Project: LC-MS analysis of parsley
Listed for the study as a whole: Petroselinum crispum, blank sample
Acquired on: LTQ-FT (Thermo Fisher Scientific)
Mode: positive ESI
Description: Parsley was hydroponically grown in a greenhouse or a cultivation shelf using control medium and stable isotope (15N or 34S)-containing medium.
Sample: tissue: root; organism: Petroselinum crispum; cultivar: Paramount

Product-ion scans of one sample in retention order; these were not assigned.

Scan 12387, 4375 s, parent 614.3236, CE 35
596.1984 <1000>
595.3432 <789>
554.2952 <384>
498.6544 <324>
549.9236 <319>
540.2578 <289>
558.1922 <261>
382.2374 <252>
585.4589 <250>
568.5330 <231>
604.4002 <218>
576.4085 <195>
578.4904 <187>
570.3635 <184>

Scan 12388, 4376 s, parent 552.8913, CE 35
405.3074 <1000>
520.3740 <283>
404.3278 <276>
524.4225 <212>
535.4089 <194>
493.4902 <182>
423.1664 <182>
534.2693 <161>
406.3342 <156>
476.4144 <140>
403.2935 <117>
477.4056 <111>
492.8002 <104>
360.2466 <99>

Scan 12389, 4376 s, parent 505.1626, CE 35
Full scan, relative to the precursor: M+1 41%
487.3352 <1000>
253.1342 <507>
486.4934 <411>
376.2714 <356>
459.1997 <327>
445.4442 <324>
473.3378 <324>
469.2077 <306>
377.3862 <219>
421.2036 <212>
430.4893 <182>
405.4033 <173>
323.3108 <165>
375.2522 <161>

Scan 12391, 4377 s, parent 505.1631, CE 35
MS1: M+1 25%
253.2489 <1000>
487.4604 <994>
474.8128 <464>
431.7361 <453>
488.2661 <400>
337.2029 <399>
486.7715 <397>
445.2439 <308>
469.4745 <269>
431.0602 <232>
459.6554 <211>
419.2090 <208>
413.2537 <195>
385.1324 <194>

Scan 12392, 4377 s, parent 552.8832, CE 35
405.2952 <1000>
404.4506 <305>
520.4197 <242>
524.4762 <238>
534.3506 <221>
477.4653 <162>
476.4177 <156>
406.3414 <156>
423.3103 <144>
535.3773 <140>
493.4499 <130>
403.3218 <129>
360.2158 <108>
508.5797 <98>

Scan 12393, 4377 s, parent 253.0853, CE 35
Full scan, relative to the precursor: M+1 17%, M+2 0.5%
152.0101 <1000>
151.0722 <973>
239.0508 <492>
153.0926 <286>
130.1666 <162>
226.0688 <136>
240.1084 <82>
237.1806 <78>
182.9902 <63>
186.0098 <52>
227.0187 <46>
167.9371 <46>
210.0026 <43>
238.0362 <41>

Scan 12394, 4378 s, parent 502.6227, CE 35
484.4350 <1000>
485.4812 <573>
309.3643 <434>
238.2913 <424>
428.2181 <415>
308.3200 <397>
356.3943 <338>
486.3602 <314>
470.4029 <241>
493.9482 <208>
374.2178 <198>
327.3574 <178>
457.4056 <162>
324.2379 <160>

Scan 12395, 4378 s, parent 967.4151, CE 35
629.7108 <1000>
949.5689 <845>
921.3107 <811>
627.9611 <662>
819.4796 <615>
948.6422 <506>
724.8737 <466>
908.1588 <408>
824.2535 <404>
460.9208 <398>
950.6551 <371>
805.3842 <370>
641.4705 <363>
923.3754 <348>

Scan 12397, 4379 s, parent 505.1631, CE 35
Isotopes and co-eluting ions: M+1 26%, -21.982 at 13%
253.1349 <1000>
487.3228 <426>
486.3687 <225>
447.3143 <149>
496.6973 <141>
431.2109 <108>
461.4218 <108>
442.9130 <107>
462.1056 <101>
367.0462 <82>
455.6892 <80>
469.2960 <76>
240.8402 <70>
445.3973 <68>

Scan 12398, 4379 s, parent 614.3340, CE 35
595.5592 <1000>
596.4194 <594>
568.3849 <565>
555.3934 <523>
442.9853 <521>
540.3951 <474>
341.1865 <470>
582.6474 <447>
581.4221 <431>
597.3193 <427>
488.0112 <419>
485.0965 <355>
520.5591 <348>
407.1323 <336>

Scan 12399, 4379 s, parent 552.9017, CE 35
405.3530 <1000>
404.4219 <234>
534.2679 <200>
520.4022 <195>
524.3713 <180>
423.2892 <165>
406.2571 <122>
403.3589 <117>
476.3311 <109>
535.3576 <91>
360.3049 <80>
521.3027 <79>
493.3812 <76>
506.3824 <73>

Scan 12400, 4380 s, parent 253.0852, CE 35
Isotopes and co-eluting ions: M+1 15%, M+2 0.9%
152.0853 <1000>
151.0065 <907>
239.0476 <418>
153.0452 <410>
226.1072 <299>
167.8136 <92>
180.1607 <90>
198.2122 <87>
240.1299 <85>
185.1040 <83>
130.0143 <79>
186.0226 <70>
129.0446 <68>
227.0450 <62>

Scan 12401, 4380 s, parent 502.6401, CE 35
326.3638 <1000>
484.5057 <927>
356.2326 <591>
485.3557 <446>
309.3727 <303>
470.4871 <300>
485.9903 <279>
465.7622 <221>
324.3219 <219>
444.3952 <197>
457.3184 <191>
474.3181 <181>
442.3108 <159>
298.3391 <154>

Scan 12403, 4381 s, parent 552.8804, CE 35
405.3080 <1000>
404.4795 <288>
534.3247 <270>
520.4122 <246>
524.4311 <213>
493.3925 <183>
360.1992 <157>
406.1935 <135>
535.4506 <121>
423.2045 <120>
403.3304 <113>
476.3932 <82>
521.3426 <77>
508.4022 <69>

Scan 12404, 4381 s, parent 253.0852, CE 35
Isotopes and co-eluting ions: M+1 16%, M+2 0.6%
150.9238 <1000>
152.0600 <937>
152.9543 <331>
239.1349 <266>
130.0456 <153>
226.1116 <131>
198.0994 <104>
240.2147 <67>
227.1936 <60>
131.0040 <43>
128.9200 <40>
237.1977 <40>
156.1750 <35>
168.0577 <34>

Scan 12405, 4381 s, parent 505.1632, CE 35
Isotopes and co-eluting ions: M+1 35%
253.1104 <1000>
488.3016 <808>
398.3281 <591>
487.4499 <511>
254.1739 <349>
337.1958 <242>
476.5300 <195>
435.4866 <175>
446.3610 <174>
461.3696 <172>
473.7172 <164>
447.3275 <160>
374.3823 <146>
376.3249 <143>

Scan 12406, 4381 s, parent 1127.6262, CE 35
1109.7474 <1000>
992.6968 <628>
978.7277 <530>
981.0332 <511>
998.9247 <508>
997.2629 <449>
1091.5332 <435>
882.3239 <385>
1063.6277 <355>
1080.6199 <298>
1011.6797 <271>
1083.7822 <266>
852.4102 <244>
1052.2316 <221>

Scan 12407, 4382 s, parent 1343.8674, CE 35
1100.1597 <1000>
797.6530 <987>
1028.6332 <844>
1015.3993 <828>
1256.5376 <750>
1139.4818 <538>
1325.2751 <438>
1214.0767 <421>

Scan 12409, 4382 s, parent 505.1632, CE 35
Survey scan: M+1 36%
254.1883 <1000>
253.0695 <870>
487.4705 <712>
488.5661 <491>
376.2951 <186>
430.5095 <150>
496.8120 <139>
447.7262 <123>
352.2867 <122>
478.1242 <122>
464.3304 <115>
436.4037 <114>
410.0716 <113>
450.2330 <111>

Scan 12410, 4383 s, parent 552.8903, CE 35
405.3235 <1000>
534.2140 <220>
404.4708 <187>
524.3328 <155>
535.4140 <150>
403.2350 <148>
520.3652 <142>
423.3081 <113>
492.4908 <99>
477.3839 <88>
406.2657 <85>
374.2869 <83>
476.3088 <74>
493.4658 <70>

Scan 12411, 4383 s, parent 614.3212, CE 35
487.7824 <1000>
596.4861 <699>
595.7654 <668>
575.9044 <370>
567.5787 <361>
578.3259 <320>
577.3730 <245>
253.0294 <225>
532.8012 <223>
466.1955 <220>
485.2083 <212>
341.1792 <212>
293.9855 <210>
395.3359 <209>

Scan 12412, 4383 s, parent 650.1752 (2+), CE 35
524.0984 <1000>
398.0459 <142>

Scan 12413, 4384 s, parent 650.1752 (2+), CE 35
524.2790 <1000>
398.0115 <68>
271.1541 <35>

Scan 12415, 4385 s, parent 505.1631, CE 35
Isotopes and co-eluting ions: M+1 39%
253.1287 <1000>
254.1311 <680>
488.3085 <472>
376.1331 <336>
487.3984 <324>
496.7746 <184>
398.4001 <152>
355.3936 <141>
455.2507 <131>
287.2127 <117>
428.8766 <105>
337.0184 <97>
472.9566 <95>
431.8138 <90>

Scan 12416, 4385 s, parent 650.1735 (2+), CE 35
524.2154 <1000>
398.0877 <113>

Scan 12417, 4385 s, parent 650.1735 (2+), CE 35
524.2164 <1000>
398.0428 <62>

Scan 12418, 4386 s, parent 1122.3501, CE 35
990.2063 <1000>
890.2505 <487>
891.1493 <180>
778.2567 <125>
879.1766 <116>
1103.6687 <95>
991.1516 <79>
878.0673 <74>
851.3105 <64>
1008.1458 <61>
857.9791 <53>
485.2956 <48>
765.8963 <43>
656.0701 <41>

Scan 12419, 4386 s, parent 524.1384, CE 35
398.3039 <1000>

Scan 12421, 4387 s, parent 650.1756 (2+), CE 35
524.1976 <1000>
398.0071 <57>

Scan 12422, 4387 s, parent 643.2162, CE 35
487.2343 <1000>
625.3880 <456>
504.9830 <296>
367.1389 <201>
624.7435 <200>
607.2424 <148>
391.0465 <114>
610.5585 <73>
579.3378 <72>
241.2203 <71>
589.2504 <65>
349.2255 <64>
390.1290 <59>
566.3914 <57>
